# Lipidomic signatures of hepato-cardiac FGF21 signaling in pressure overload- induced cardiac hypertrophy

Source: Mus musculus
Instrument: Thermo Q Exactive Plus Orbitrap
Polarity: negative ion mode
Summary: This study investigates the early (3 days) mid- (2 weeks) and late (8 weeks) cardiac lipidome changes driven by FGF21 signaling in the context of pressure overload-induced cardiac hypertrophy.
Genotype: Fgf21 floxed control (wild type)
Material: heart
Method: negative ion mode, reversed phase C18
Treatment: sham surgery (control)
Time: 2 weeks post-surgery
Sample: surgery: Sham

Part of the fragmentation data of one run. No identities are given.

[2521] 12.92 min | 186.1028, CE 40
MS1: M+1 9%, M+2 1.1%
186.103	100
170.071	19
145.076	6
127.888	5
116.994	3
115.919	16
101.923	3
99.924	9
92.994	2
61.987	4

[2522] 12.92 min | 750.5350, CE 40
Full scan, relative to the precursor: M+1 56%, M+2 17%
565.962	3
303.234	6
209.921	3
188.944	4
158.975	26
115.919	100
99.925	6
78.957	3

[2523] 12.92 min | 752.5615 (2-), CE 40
752.562	80
464.314	9
446.302	4
305.248	100
279.232	7
267.270	3
196.038	4
140.010	5
116.919	3
115.919	14

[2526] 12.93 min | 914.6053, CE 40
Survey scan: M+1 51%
441.435	2
158.975	27
116.927	3
115.919	100
99.924	3

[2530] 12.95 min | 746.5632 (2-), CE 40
746.560	100
309.280	7
285.271	11
284.267	31
283.260	42
282.252	75
281.249	63
255.234	9
168.043	7
140.011	5

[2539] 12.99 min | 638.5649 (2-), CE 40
592.560	100
591.555	6
353.334	5
338.334	6
337.331	13
336.328	8
226.899	4
220.966	4
122.151	5
93.391	5

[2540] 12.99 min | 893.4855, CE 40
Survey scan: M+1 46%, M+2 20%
801.479	20
583.235	32
581.219	14
555.234	8
539.244	16
537.229	16
281.247	6
252.958	6
196.038	10
78.957	100

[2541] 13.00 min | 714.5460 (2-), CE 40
714.546	52
450.298	6
432.288	3
295.264	6
281.248	100
267.233	6
253.253	2
196.038	3
140.010	3

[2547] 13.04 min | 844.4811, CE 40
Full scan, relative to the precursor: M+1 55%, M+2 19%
844.481	100
784.441	28
283.264	33
281.249	41
196.894	35
179.891	17
152.995	15
115.919	19
99.924	22
78.958	64

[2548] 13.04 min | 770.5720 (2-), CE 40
770.571	71
478.294	3
309.280	100
281.248	57
279.234	3
196.037	2
140.010	4

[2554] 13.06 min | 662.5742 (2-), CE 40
1018.554	12
828.539	13
688.217	14
616.567	100
360.331	17
348.117	11
302.123	11
237.223	12
202.032	11
123.023	11

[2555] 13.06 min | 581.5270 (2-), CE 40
737.047	80
626.957	90
535.517	99
521.006	90
504.631	76
326.615	75
272.811	68
263.302	71
158.433	70
150.177	100

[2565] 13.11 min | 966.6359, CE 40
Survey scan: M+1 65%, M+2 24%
158.974	26
149.936	3
116.927	3
115.919	100
99.924	3
91.930	2
90.932	2

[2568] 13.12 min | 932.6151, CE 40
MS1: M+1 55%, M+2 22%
158.975	25
116.927	2
116.919	5
115.919	100
99.924	2

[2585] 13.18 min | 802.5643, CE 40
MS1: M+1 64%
698.215	4
492.348	6
474.339	5
327.232	25
283.244	7
279.232	10
158.986	5
158.975	25
115.919	100
78.958	18

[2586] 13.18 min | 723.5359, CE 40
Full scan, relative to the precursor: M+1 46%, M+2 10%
168.051	2
158.975	22
116.927	2
115.919	100
99.924	2

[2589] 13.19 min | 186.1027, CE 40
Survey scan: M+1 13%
186.103	100
170.072	16
166.992	3
158.892	3
145.076	4
142.897	4
116.994	4
115.919	8
99.924	3
69.889	4

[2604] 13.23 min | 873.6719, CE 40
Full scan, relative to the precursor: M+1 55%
813.651	61
168.042	25
122.984	4
78.957	100

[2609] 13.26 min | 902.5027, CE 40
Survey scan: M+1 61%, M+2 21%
902.504	57
884.488	21
842.461	18
558.267	36
295.301	19
196.894	58
179.891	36
115.919	20
99.924	32
78.958	100

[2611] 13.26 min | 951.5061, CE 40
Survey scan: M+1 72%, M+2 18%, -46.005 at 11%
859.490	15
595.270	52
567.273	27
551.278	14
549.267	12
493.350	15
492.348	16
187.892	11
139.907	9
78.957	100

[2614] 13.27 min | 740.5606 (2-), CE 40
740.562	76
688.569	6
571.653	7
279.233	100
257.432	7
115.919	10
102.653	5

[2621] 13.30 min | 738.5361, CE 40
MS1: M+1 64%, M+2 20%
158.974	23
116.927	3
115.919	100
99.924	2

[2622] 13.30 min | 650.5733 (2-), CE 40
1271.365	7
1147.720	8
1004.942	7
830.367	7
645.894	7
604.568	100
350.345	25
235.207	7
158.974	7
115.919	24

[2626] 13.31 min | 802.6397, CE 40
492.346	20
474.335	7
327.233	100
295.300	5
283.243	30
229.196	5
196.038	4
140.011	8
78.957	43
59.012	6

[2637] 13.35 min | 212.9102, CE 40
212.911	21
193.008	3
192.990	11
173.001	4
164.996	4
144.989	4
118.923	100
116.995	5
112.984	4
68.994	4

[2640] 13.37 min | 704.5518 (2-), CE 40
704.554	100
466.320	4
285.268	6
284.268	10
283.264	8
257.240	32
256.264	4
256.237	76
255.233	69
196.039	3

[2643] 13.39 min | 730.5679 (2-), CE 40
730.569	100
465.317	4
311.287	13
310.283	26
309.279	14
283.255	25
282.252	60
281.249	52
196.037	3
140.011	6

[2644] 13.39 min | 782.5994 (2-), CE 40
782.600	100
732.594	4
468.332	5
467.334	5
333.271	15
332.268	45
331.264	25
255.232	4
140.010	5
115.919	4

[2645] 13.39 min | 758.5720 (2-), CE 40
1360.729	4
758.575	100
309.280	28
297.279	20
295.264	74
283.264	24
281.248	82
269.248	10
255.234	5
140.010	7

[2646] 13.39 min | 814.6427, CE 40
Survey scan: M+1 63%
768.639	100
606.584	30
270.053	11
179.056	12
119.034	23
113.023	15
101.023	27
89.023	25
71.012	39
59.012	20
